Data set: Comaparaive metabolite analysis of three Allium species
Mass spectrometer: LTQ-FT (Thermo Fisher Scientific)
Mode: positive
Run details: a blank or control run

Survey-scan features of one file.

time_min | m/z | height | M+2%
47.12 | 685.203 | 1.8e4 | -
47.15 | 609.313 | 3.3e4 | -
47.15 | 776.252 | 2.6e4 | -
47.15 | 555.168 | 1.7e4 | -
47.18 | 703.231 | 1.9e4 | -
47.18 | 890.239 | 1.5e4 | -
47.18 | 613.176 | 1.3e4 | -
47.18 | 811.905 | 1.2e4 | -
47.21 | 482.155 | 1.5e4 | -
47.21 | 521.120 | 1.4e4 | -
47.21 | 1124.757 | 1.1e4 | -
47.24 | 1102.667 | 1.6e4 | -
47.24 | 556.158 | 1.5e4 | -
47.24 | 376.027 | 1.4e4 | -
47.28 | 445.175 | 1.9e4 | -
47.28 | 630.203 | 1.8e4 | -
47.28 | 687.173 | 1.5e4 | -
47.28 | 568.203 | 1.4e4 | -
47.28 | 1139.620 | 1.0e4 | -
47.31 | 593.150 | 1.8e4 | -
47.31 | 717.250 | 1.7e4 | -
47.31 | 236.181 | 1.3e4 | -
47.34 | 851.235 | 1.5e4 | -
47.34 | 539.138 | 1.4e4 | -
47.34 | 630.182 | 1.3e4 | -
47.34 | 611.271 | 1.3e4 | -
47.37 | 1123.720 | 4.0e4 | -
47.37 | 867.267 | 2.8e4 | -
47.37 | 798.167 | 1.5e4 | -
47.41 | 667.203 | 1.3e4 | -
47.41 | 612.177 | 1.2e4 | -
47.41 | 481.164 | 1.2e4 | -
47.44 | 702.230 | 4.9e4 | -
47.44 | 519.132 | 2.9e4 | -
47.44 | 741.182 | 2.4e4 | 67
47.44 | 461.331 | 2.3e4 | -
47.44 | 816.990 | 1.2e4 | -
47.47 | 445.121 | 2.4e4 | -
47.47 | 614.166 | 2.2e4 | -
47.47 | 671.172 | 1.9e4 | -
47.47 | 538.141 | 1.8e4 | -
47.47 | 540.940 | 1.8e4 | -
47.47 | 520.146 | 1.7e4 | -
47.47 | 553.597 | 1.5e4 | -
47.47 | 940.287 | 1.5e4 | -
47.47 | 642.199 | 1.5e4 | -
47.47 | 345.283 | 1.4e4 | -
47.50 | 378.029 | 5.0e4 | -
47.50 | 686.175 | 1.5e4 | -
47.53 | 628.185 | 3.0e4 | -
47.53 | 791.231 | 1.4e4 | -
47.53 | 539.131 | 9.6e3 | -
47.56 | 629.207 | 1.4e4 | -
47.56 | 780.226 | 1.2e4 | -
47.59 | 703.201 | 3.1e4 | -
47.59 | 794.248 | 1.4e4 | -
47.62 | 389.113 | 5.9e4 | -
47.62 | 857.207 | 2.0e4 | -
47.62 | 540.147 | 1.8e4 | -
47.62 | 371.156 | 1.5e4 | -
47.62 | 716.260 | 1.2e4 | -
47.65 | 778.249 | 1.3e4 | -
47.69 | 716.217 | 4.1e4 | -
47.69 | 611.159 | 3.2e4 | -
47.69 | 249.206 | 2.8e4 | -
47.69 | 465.135 | 2.1e4 | -
47.69 | 891.236 | 1.4e4 | -
47.72 | 688.186 | 3.3e4 | -
47.72 | 685.176 | 2.8e4 | -
47.72 | 1124.726 | 2.6e4 | -
47.72 | 266.233 | 1.9e4 | -
47.72 | 719.212 | 1.0e4 | -
47.75 | 555.184 | 3.1e4 | -
47.75 | 1101.665 | 2.2e4 | -
47.75 | 540.605 | 2.0e4 | -
47.75 | 629.185 | 1.6e4 | -
47.75 | 236.179 | 1.2e4 | -
47.78 | 610.296 | 6.1e4 | -
47.78 | 810.375 | 2.5e4 | -
47.78 | 1495.674 | 2.1e4 | -
47.78 | 467.125 | 1.5e4 | -
47.78 | 1139.619 | 1.4e4 | -
47.78 | 704.240 | 1.3e4 | -
47.81 | 539.139 | 2.0e4 | -
47.84 | 309.998 | 4.4e4 | -
47.84 | 810.437 | 4.4e4 | -
47.84 | 630.204 | 2.5e4 | -
47.84 | 1141.665 | 2.2e4 | -
47.84 | 380.043 | 1.4e4 | -
47.84 | 521.120 | 1.2e4 | -
47.84 | 810.956 | 1.2e4 | -
47.88 | 776.205 | 2.1e4 | -
47.88 | 778.216 | 1.7e4 | -
47.88 | 642.224 | 1.4e4 | -
47.88 | 376.051 | 1.0e4 | -
47.91 | 381.036 | 6.1e4 | -
47.91 | 464.125 | 3.5e4 | -
47.91 | 816.988 | 1.6e4 | -
47.91 | 667.202 | 1.6e4 | -
47.91 | 815.199 | 1.2e4 | -
